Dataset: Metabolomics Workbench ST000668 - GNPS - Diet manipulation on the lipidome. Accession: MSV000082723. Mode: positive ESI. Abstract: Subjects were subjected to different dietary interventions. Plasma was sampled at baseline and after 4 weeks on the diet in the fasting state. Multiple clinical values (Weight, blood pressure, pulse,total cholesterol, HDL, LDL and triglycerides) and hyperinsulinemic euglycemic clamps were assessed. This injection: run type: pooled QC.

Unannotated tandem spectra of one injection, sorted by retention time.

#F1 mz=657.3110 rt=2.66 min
337.0236 (12), 393.0853 (14), 469.1170 (9), 525.1788 (44), 528.1840 (3), 581.2416 (100), 582.2446 (5), 583.2454 (9), 584.2501 (22), 637.3038 (55), 638.3065 (12), 639.3080 (5), 640.3130 (81)

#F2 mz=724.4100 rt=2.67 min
88.1130 (21), 525.1764 (2), 528.1871 (2), 581.2402 (8), 582.2448 (2), 583.2490 (4), 584.2495 (12), 637.3041 (8), 638.3065 (5), 640.3133 (29), 657.3374 (5), 659.2836 (11), 660.2869 (8), 724.4080 (100)

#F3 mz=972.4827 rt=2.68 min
581.2423 (11), 637.3032 (100), 638.3110 (17), 654.3311 (37), 655.3349 (5), 738.4213 (3), 972.4829 (16)

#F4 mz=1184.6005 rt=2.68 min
397.1988 (4), 531.2736 (100), 548.2994 (10), 581.2414 (12), 637.3041 (59), 638.3074 (10), 654.3291 (6), 972.4814 (4), 1184.5983 (42)

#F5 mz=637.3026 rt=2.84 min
339.2510 (14), 525.1818 (7), 531.2750 (38), 553.2582 (11), 576.3306 (10), 581.2440 (26), 618.3790 (8), 618.4781 (5), 619.3774 (6), 619.4916 (100), 637.3060 (70)

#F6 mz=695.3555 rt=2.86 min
59.0626 (13), 525.1802 (8), 581.2424 (31), 637.3033 (55), 654.3290 (3), 682.3625 (100), 695.3579 (68)

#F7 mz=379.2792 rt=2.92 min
128.1069 (5), 135.1196 (19), 139.1113 (14), 198.9888 (8), 247.2433 (19), 282.2564 (7), 282.2787 (100)

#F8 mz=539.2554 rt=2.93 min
131.0840 (6), 149.0226 (20), 159.0796 (21), 167.0380 (5), 175.0136 (5), 184.0724 (56), 282.2767 (13), 283.2638 (4), 379.2797 (17), 391.2823 (11), 483.1914 (7), 510.3897 (100), 520.3697 (14), 539.2534 (28)

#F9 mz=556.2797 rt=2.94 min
159.0793 (44), 175.0152 (9), 184.0732 (27), 282.2795 (7), 357.0656 (7), 373.0986 (8), 379.2776 (14), 510.3552 (13), 510.3891 (53), 520.3755 (8), 521.3787 (7), 538.3868 (82), 539.2553 (100), 539.3898 (22)

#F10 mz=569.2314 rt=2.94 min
159.0798 (38), 175.0135 (7), 184.0721 (18), 231.0754 (7), 357.0686 (7), 483.1897 (13), 510.3900 (58), 520.3846 (6), 538.3896 (61), 539.2546 (100), 539.3918 (21), 556.2798 (10), 556.4459 (8), 569.2260 (22)

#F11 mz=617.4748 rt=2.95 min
263.2365 (39), 281.2473 (66), 299.2577 (100), 317.2656 (82), 417.3726 (48), 510.3915 (38), 538.3833 (39), 539.2532 (76), 539.3860 (29), 569.2320 (37), 579.4936 (34), 597.5131 (27), 610.4263 (38), 617.4723 (76)

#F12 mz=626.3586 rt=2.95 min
88.1129 (26), 263.2396 (17), 281.2461 (28), 299.2550 (48), 317.2686 (49), 417.3736 (28), 538.3884 (23), 539.2546 (50), 539.3889 (15), 569.2324 (22), 597.5070 (17), 610.4172 (17), 617.4705 (100), 626.3572 (66)

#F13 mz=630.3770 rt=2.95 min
281.2474 (39), 299.2568 (42), 317.2670 (49), 417.3708 (28), 510.3876 (25), 538.3839 (33), 539.2537 (39), 561.4945 (22), 569.2319 (27), 579.4946 (21), 597.5076 (32), 610.4271 (26), 617.4702 (78), 626.3574 (100)

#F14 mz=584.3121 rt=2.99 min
131.0848 (3), 159.0796 (27), 175.0142 (5), 231.0773 (6), 253.1217 (4), 373.0967 (3), 483.1909 (15), 539.2543 (96), 584.3127 (100)

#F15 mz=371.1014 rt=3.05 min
59.0626 (48), 73.0440 (4), 88.1118 (15), 149.0474 (9), 285.0091 (33), 354.3501 (18), 355.0706 (100)

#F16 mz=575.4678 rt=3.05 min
59.0646 (6), 119.0858 (39), 133.0648 (7), 143.1385 (6), 321.0280 (5), 355.0688 (26), 371.0990 (6), 371.1712 (6), 433.1496 (64), 531.2739 (27), 531.3016 (8), 557.4492 (10), 557.4605 (20), 575.4606 (100)

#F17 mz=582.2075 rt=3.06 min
371.1025 (24), 377.0884 (11), 433.1502 (32), 493.2145 (22), 531.2767 (22), 539.4437 (11), 557.4506 (17), 557.4677 (12), 564.3792 (10), 575.3301 (18), 575.4210 (17), 575.4610 (100), 575.4910 (10), 582.2027 (100)

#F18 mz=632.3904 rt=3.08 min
219.1733 (20), 299.2561 (8), 319.2245 (6), 433.1510 (7), 537.2894 (10), 544.4794 (6), 562.4894 (22), 575.4649 (24), 579.4942 (7), 580.5077 (6), 582.2028 (30), 597.3057 (22), 597.3906 (7), 597.4472 (100)

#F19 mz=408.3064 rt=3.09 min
149.0227 (100), 167.0339 (14), 191.0700 (4), 279.1627 (4), 367.2800 (52), 367.3133 (4), 391.2822 (10)

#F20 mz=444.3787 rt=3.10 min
59.0615 (9), 59.0683 (5), 149.0223 (86), 167.0334 (13), 191.0695 (9), 209.0801 (10), 236.1577 (4), 250.1795 (4), 266.1709 (4), 342.2401 (5), 360.2498 (6), 367.2819 (100), 391.2849 (15), 408.3047 (4)

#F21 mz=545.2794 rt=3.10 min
149.0228 (43), 167.0316 (15), 183.0413 (13), 209.0827 (18), 229.0009 (18), 250.1780 (8), 279.1604 (8), 342.2350 (16), 360.2534 (11), 367.2805 (100), 384.2742 (8), 391.2800 (22), 435.1697 (42), 444.3389 (10)

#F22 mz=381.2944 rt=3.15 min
253.2520 (10), 271.2640 (4), 284.2941 (3), 313.3098 (3), 327.2869 (66), 328.0824 (12), 329.2418 (100), 329.2962 (6), 331.3186 (4), 341.2346 (4), 345.1585 (3), 345.2132 (6), 345.2982 (20), 381.2973 (63)

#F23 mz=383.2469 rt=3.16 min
323.2254 (10), 327.2883 (23), 328.0823 (3), 329.2419 (34), 341.2356 (100), 345.2981 (4), 359.2467 (59), 363.3165 (3), 381.2975 (47)

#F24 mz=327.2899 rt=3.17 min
55.0606 (6), 57.0369 (5), 57.0733 (33), 71.0854 (7), 95.0895 (2), 302.3000 (24), 327.2889 (100)

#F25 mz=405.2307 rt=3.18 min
253.2510 (19), 271.2631 (7), 327.2886 (100), 345.2982 (40), 351.3076 (33), 362.3275 (6)

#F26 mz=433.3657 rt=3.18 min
253.2510 (14), 271.2639 (8), 327.2885 (100), 345.2992 (46), 351.3068 (37), 362.3317 (4), 405.2337 (5), 405.2816 (3), 405.3639 (7), 433.3706 (3)

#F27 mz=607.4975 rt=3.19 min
219.1742 (17), 220.1764 (20), 221.1803 (7), 327.2888 (28), 341.2348 (9), 345.2982 (15), 351.3062 (8), 405.3706 (5), 433.3635 (5), 559.4707 (20), 577.4790 (19), 599.4053 (14), 599.4608 (100), 607.4954 (8)

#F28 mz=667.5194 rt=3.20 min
219.1727 (16), 220.1758 (11), 327.2197 (8), 327.2891 (28), 341.2354 (31), 345.2986 (9), 351.3052 (10), 359.2459 (16), 559.4717 (26), 577.4827 (21), 599.4063 (13), 599.4632 (100), 607.4952 (36), 667.5178 (55)

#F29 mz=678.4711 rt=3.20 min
184.0718 (29), 327.2211 (13), 327.2881 (18), 341.2337 (32), 345.2325 (10), 359.2469 (18), 559.4672 (20), 577.4795 (14), 594.4830 (9), 599.4092 (12), 599.4595 (100), 607.4953 (36), 667.5148 (76), 678.4639 (93)

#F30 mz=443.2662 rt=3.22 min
133.0628 (3), 279.0966 (6), 301.1438 (6), 323.2222 (16), 327.2193 (16), 341.2337 (39), 345.2351 (12), 353.3075 (4), 359.2404 (8), 359.2526 (10), 383.2450 (10), 383.2813 (7), 413.2659 (100), 443.2726 (36)

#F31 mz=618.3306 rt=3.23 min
219.1735 (17), 384.1908 (3), 597.3998 (25), 602.3555 (100), 602.4836 (7), 618.3315 (35)

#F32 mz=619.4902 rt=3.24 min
219.1734 (3), 339.2503 (11), 597.3999 (13), 602.3566 (50), 602.4835 (4), 619.4910 (100)

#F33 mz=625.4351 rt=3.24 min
339.2509 (11), 597.3981 (5), 602.3553 (22), 618.3300 (19), 618.4750 (5), 619.3341 (16), 619.4904 (100), 625.4314 (35)

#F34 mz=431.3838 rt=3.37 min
149.0225 (81), 167.0333 (18), 191.0691 (11), 206.1509 (7), 209.0797 (12), 228.1948 (14), 236.1608 (30), 250.1769 (52), 266.1725 (17), 279.1583 (18), 362.3022 (14), 391.2838 (100), 408.3068 (41), 431.3827 (76)

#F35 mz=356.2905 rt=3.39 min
59.0636 (100), 119.0863 (33), 127.0540 (23)

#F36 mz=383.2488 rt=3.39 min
161.0951 (5), 341.2341 (27), 356.2227 (4), 356.2923 (100), 356.3201 (4), 359.2470 (10), 383.2540 (19)

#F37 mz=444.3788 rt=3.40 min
59.0620 (52), 328.2176 (8), 341.2401 (34), 342.2396 (15), 356.2925 (95), 359.2440 (26), 360.2565 (3), 383.2093 (5), 383.2620 (29), 383.2884 (12), 383.3291 (100), 399.2449 (4), 401.2921 (7), 444.3817 (18)

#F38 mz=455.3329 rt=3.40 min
145.1033 (6), 323.2195 (8), 341.2350 (32), 345.2320 (7), 356.2929 (78), 359.2468 (28), 383.2508 (13), 383.2798 (21), 383.3286 (95), 414.2615 (25), 443.3069 (5), 444.3425 (7), 444.3867 (13), 455.3373 (100)

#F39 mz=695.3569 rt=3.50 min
59.0623 (4), 353.1860 (3), 581.2755 (10), 637.3204 (100), 654.3383 (13), 682.3676 (42), 695.3608 (25)

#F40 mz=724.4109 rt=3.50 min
88.1131 (4), 581.2749 (6), 637.3210 (100), 654.3398 (16), 682.3661 (38), 695.3651 (59)

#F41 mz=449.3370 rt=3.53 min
59.0625 (54), 149.0230 (33), 167.0335 (7), 279.1579 (7), 301.1419 (3), 391.2836 (36), 413.2642 (100), 436.3410 (38), 449.3364 (12)

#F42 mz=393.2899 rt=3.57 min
57.0725 (9), 59.0609 (12), 149.0220 (100), 150.0267 (47), 151.0290 (42), 167.0341 (15), 177.0408 (10), 191.0763 (9), 195.0169 (16), 209.0785 (9), 219.0572 (23), 219.0844 (9), 279.0874 (10), 393.2928 (13)

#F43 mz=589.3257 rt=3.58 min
59.0625 (23), 119.0847 (6), 133.0640 (11), 149.0218 (5), 263.1290 (8), 307.1161 (6), 355.2436 (9), 393.2927 (7), 397.2032 (15), 411.1805 (6), 531.2732 (100), 559.4767 (8), 576.3328 (40), 589.3276 (31)

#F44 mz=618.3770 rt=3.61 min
59.0618 (4), 88.1132 (13), 133.0610 (2), 161.1327 (2), 175.1102 (1), 179.1424 (2), 228.2701 (9), 263.1282 (3), 556.2531 (2), 559.1652 (7), 562.2499 (2), 583.4219 (3), 600.4548 (2), 618.3784 (100)

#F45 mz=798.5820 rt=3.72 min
149.0222 (12), 167.0331 (5), 184.0722 (13), 279.1582 (5), 381.2973 (100), 391.2834 (60), 739.6061 (11), 780.5526 (33)

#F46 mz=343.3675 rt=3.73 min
149.0231 (42), 177.0432 (47), 191.0718 (11), 195.0172 (42), 195.0278 (20), 195.0516 (26), 219.0553 (63), 237.0647 (50), 237.1001 (16), 279.0945 (100), 298.3078 (85), 298.3348 (13), 341.0985 (24), 341.3047 (65)

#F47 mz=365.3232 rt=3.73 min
149.0204 (23), 177.0399 (12), 195.0207 (13), 219.0535 (35), 219.0878 (15), 237.0646 (15), 237.0780 (10), 267.2619 (7), 279.0900 (56), 298.3070 (93), 341.3051 (100), 342.1002 (14), 359.3108 (20), 365.3242 (73)

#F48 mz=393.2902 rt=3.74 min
149.0222 (10), 150.0256 (9), 151.0273 (7), 267.2686 (4), 341.3040 (28), 359.3153 (13), 365.3242 (6), 381.2973 (100), 393.2924 (6)

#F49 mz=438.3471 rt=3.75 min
149.0224 (17), 150.0258 (14), 151.0267 (11), 167.0370 (4), 298.3095 (4), 341.3024 (25), 359.3156 (10), 365.3227 (3), 381.2979 (100), 393.2892 (10)

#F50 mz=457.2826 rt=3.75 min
149.0231 (8), 150.0268 (5), 151.0291 (4), 168.0366 (4), 239.1459 (5), 341.2390 (4), 341.3055 (22), 359.3177 (16), 365.3235 (5), 381.2988 (100), 393.2881 (16), 415.3120 (6), 438.3529 (7), 457.2809 (16)

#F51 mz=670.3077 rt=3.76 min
341.2339 (12), 341.3062 (22), 359.3155 (13), 381.2968 (100), 393.2903 (16), 401.2256 (7), 438.3488 (11), 457.2838 (21), 457.3471 (9), 457.3669 (14), 597.2120 (12), 653.2809 (44), 653.3588 (16), 670.3055 (12)

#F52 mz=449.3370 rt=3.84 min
59.0624 (100), 365.3199 (4), 383.3310 (10), 401.3420 (89), 449.3377 (44)

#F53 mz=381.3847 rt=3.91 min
301.2852 (9), 319.2989 (27), 336.3238 (44), 341.0945 (9), 358.3068 (100), 381.3853 (12)

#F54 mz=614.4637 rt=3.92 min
133.0637 (13), 177.0901 (94), 319.3008 (19), 336.3231 (30), 341.0919 (11), 358.3050 (67), 381.2968 (62), 381.3846 (22), 415.2281 (11), 415.2431 (6), 478.3147 (7), 478.3867 (94), 478.4213 (10), 614.4604 (100)

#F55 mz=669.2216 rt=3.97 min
59.0621 (34), 149.0220 (15), 177.0418 (9), 195.0163 (17), 195.0531 (11), 219.0562 (36), 219.0875 (12), 219.1731 (6), 237.0651 (14), 237.0996 (11), 279.0926 (100), 279.1487 (12), 652.3597 (7), 669.2210 (70)

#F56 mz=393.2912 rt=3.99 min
57.0714 (6), 71.0862 (7), 149.0228 (100), 150.0257 (72), 151.0274 (50), 167.0339 (13), 168.0369 (7), 169.0393 (11), 192.0683 (5), 209.0815 (5), 210.0812 (6), 280.1609 (6), 281.1620 (5), 393.2881 (16)

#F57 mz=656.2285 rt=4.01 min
279.2316 (19), 393.2882 (3), 541.4609 (7), 559.4697 (34), 576.4965 (29), 581.4521 (100), 656.2291 (23)

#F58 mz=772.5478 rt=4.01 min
184.0729 (47), 279.2319 (7), 559.4713 (13), 576.4955 (14), 581.4523 (49), 656.2260 (30), 754.5356 (100), 772.5480 (86)

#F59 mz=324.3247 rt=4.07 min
84.0813 (3), 135.1130 (9), 199.0668 (4), 219.0578 (4), 222.1150 (6), 279.0968 (11), 324.3236 (100)

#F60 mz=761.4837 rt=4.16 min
179.1046 (4), 184.0719 (8), 219.1733 (100), 256.2630 (8), 326.3405 (81), 688.3947 (3), 743.5378 (10), 744.4609 (7), 761.4842 (69)

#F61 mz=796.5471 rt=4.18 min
184.0725 (23), 613.4792 (4), 737.4709 (5), 756.5530 (72), 774.5607 (17), 778.5374 (24), 796.5480 (100)

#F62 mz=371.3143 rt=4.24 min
55.0570 (5), 57.0708 (12), 59.0620 (61), 71.0872 (4), 83.0514 (7), 101.0611 (7), 111.0468 (31), 129.0527 (49), 147.0638 (58), 256.2749 (11), 259.1924 (20), 326.3428 (100), 354.3470 (13), 371.3154 (49)

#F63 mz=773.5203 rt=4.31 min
184.0722 (5), 750.4429 (35), 755.5392 (9), 766.4168 (100), 773.5216 (71)

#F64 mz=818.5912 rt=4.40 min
184.0726 (27), 561.4826 (1), 635.4604 (1), 647.5098 (32), 759.4548 (2), 800.5772 (19), 818.5878 (100)

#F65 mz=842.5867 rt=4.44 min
184.0715 (26), 391.2833 (17), 615.4878 (4), 739.4786 (8), 780.5509 (100), 788.5417 (10), 798.5557 (86), 806.5657 (8), 824.5767 (22), 842.5858 (73)

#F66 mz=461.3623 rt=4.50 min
303.3046 (6), 321.3125 (13), 338.3404 (100), 340.3493 (11), 443.3463 (3)

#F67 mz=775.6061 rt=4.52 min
184.0730 (24), 185.0753 (3), 360.3239 (6), 756.5532 (8), 757.5571 (100)

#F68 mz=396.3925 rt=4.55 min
59.0625 (48), 321.3112 (4), 338.3421 (25), 360.3225 (100), 383.3316 (8), 383.3984 (12)

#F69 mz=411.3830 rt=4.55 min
321.3148 (4), 338.3405 (28), 360.3233 (100), 383.3335 (8), 383.3988 (13), 396.3849 (3), 396.3999 (3)

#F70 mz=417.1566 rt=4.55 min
147.1154 (4), 321.3139 (6), 338.3409 (28), 360.3228 (100), 383.3317 (8), 383.3989 (11), 396.3949 (8), 417.1574 (17)

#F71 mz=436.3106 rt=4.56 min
147.1158 (4), 149.0227 (25), 167.0328 (5), 279.1593 (5), 321.3150 (3), 338.3406 (27), 360.3232 (100), 383.3290 (7), 383.3953 (14), 391.2852 (17), 394.2993 (10), 396.3958 (7), 417.1582 (28), 436.3123 (26)

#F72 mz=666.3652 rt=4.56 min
149.0226 (38), 338.3405 (38), 360.3221 (100), 383.3307 (10), 383.4012 (20), 391.2801 (25), 394.2967 (22), 396.3909 (7), 417.1552 (42), 436.3137 (39), 436.3415 (26), 454.3660 (11), 621.3091 (63), 666.3664 (82)

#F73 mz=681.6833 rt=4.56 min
184.0726 (51), 344.3497 (100), 360.3228 (7), 621.3063 (13), 666.3633 (13), 673.5264 (96), 681.6836 (26)

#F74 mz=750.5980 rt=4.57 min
184.0732 (9), 344.3491 (100), 360.3209 (5), 413.2651 (63), 621.3081 (7), 666.3615 (8), 673.5252 (52), 681.6796 (21), 750.6004 (8)

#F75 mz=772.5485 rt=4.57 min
184.0728 (15), 344.3495 (12), 360.3230 (1), 413.2651 (20), 621.3066 (2), 666.3680 (1), 673.5258 (11), 681.6820 (4), 750.5967 (3), 772.5471 (100)

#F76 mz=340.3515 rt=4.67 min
303.3048 (8), 321.3145 (14), 338.3419 (100), 340.3522 (15)

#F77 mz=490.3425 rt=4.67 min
303.3053 (8), 321.3141 (15), 338.3411 (100), 340.3523 (24), 361.1911 (9), 417.2553 (8), 473.3151 (18)

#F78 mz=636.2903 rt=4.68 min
223.0514 (16), 271.2039 (6), 279.1132 (12), 335.1760 (5), 397.0592 (4), 433.1538 (6), 453.1202 (18), 509.1842 (49), 565.2455 (20), 621.3097 (100)

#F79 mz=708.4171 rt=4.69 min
88.1131 (20), 303.3043 (1), 321.3148 (2), 338.3420 (20), 621.3088 (1), 643.2919 (21), 659.2661 (3), 675.5306 (2), 675.6754 (7), 708.4150 (100)

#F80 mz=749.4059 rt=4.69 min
129.1020 (5), 621.3097 (17), 643.2917 (11), 659.2652 (3), 675.6779 (5), 708.4139 (100), 722.4290 (66), 749.4003 (4)

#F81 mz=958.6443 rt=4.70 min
509.1848 (8), 565.2478 (11), 621.3089 (100), 756.5541 (3), 806.5685 (5), 824.5792 (4), 958.6442 (68)

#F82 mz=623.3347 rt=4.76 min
223.0514 (22), 224.0544 (11), 279.1143 (18), 280.1179 (12), 336.1799 (12), 453.1224 (18), 454.1267 (16), 455.1288 (22), 509.1852 (54), 510.1888 (44), 511.1913 (100), 565.2480 (75), 566.2509 (19), 567.2540 (80)

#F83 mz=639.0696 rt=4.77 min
223.0516 (8), 279.1144 (10), 335.1776 (11), 336.1810 (12), 453.1224 (13), 454.1264 (14), 509.1842 (35), 510.1874 (45), 565.2474 (20), 566.2492 (52), 621.3091 (31), 622.3118 (100), 623.3593 (8), 623.9404 (8)

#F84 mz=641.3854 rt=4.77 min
223.0518 (4), 279.1148 (3), 453.1219 (4), 454.1264 (7), 509.1849 (7), 510.1883 (18), 511.1908 (7), 512.1939 (10), 566.2494 (5), 567.2537 (4), 568.2568 (10), 622.3136 (13), 623.3155 (5), 624.3202 (100)

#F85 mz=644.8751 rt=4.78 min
455.1268 (4), 456.1316 (3), 510.1867 (4), 511.1903 (11), 512.1938 (15), 567.2498 (4), 568.2559 (13), 623.3166 (5), 624.3190 (100), 641.3475 (11)

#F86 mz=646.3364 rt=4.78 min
510.1866 (3), 511.1921 (10), 512.1914 (14), 567.2555 (4), 568.2573 (12), 623.3159 (5), 624.3194 (100), 641.3458 (14), 644.2925 (69)

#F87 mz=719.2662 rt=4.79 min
184.0724 (20), 455.1256 (3), 510.1889 (4), 511.1916 (10), 512.1958 (14), 567.2545 (6), 568.2556 (15), 623.3134 (3), 624.3188 (93), 641.3443 (13), 644.2944 (59), 645.2986 (100), 646.3008 (45), 684.3774 (4)

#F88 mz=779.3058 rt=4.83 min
299.0607 (4), 355.0703 (11), 359.0281 (5), 371.1014 (12), 429.0896 (9), 445.1204 (9), 644.2959 (6), 667.1750 (4), 702.2124 (29), 719.2785 (100), 737.2897 (36)

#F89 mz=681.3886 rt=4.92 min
335.1770 (4), 453.1227 (5), 509.1854 (20), 565.2480 (16), 621.3110 (100)

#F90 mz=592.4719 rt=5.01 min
184.0732 (4), 279.1586 (2), 289.2866 (3), 307.2971 (4), 385.3445 (2), 391.2830 (14), 403.3551 (2), 413.2662 (23), 417.3673 (4), 419.3170 (2), 427.3544 (4), 436.3437 (17), 445.3674 (36), 592.4697 (100)

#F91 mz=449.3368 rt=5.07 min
59.0625 (14), 149.0228 (100), 167.0332 (12), 279.1578 (6), 391.2833 (14), 449.3347 (3)
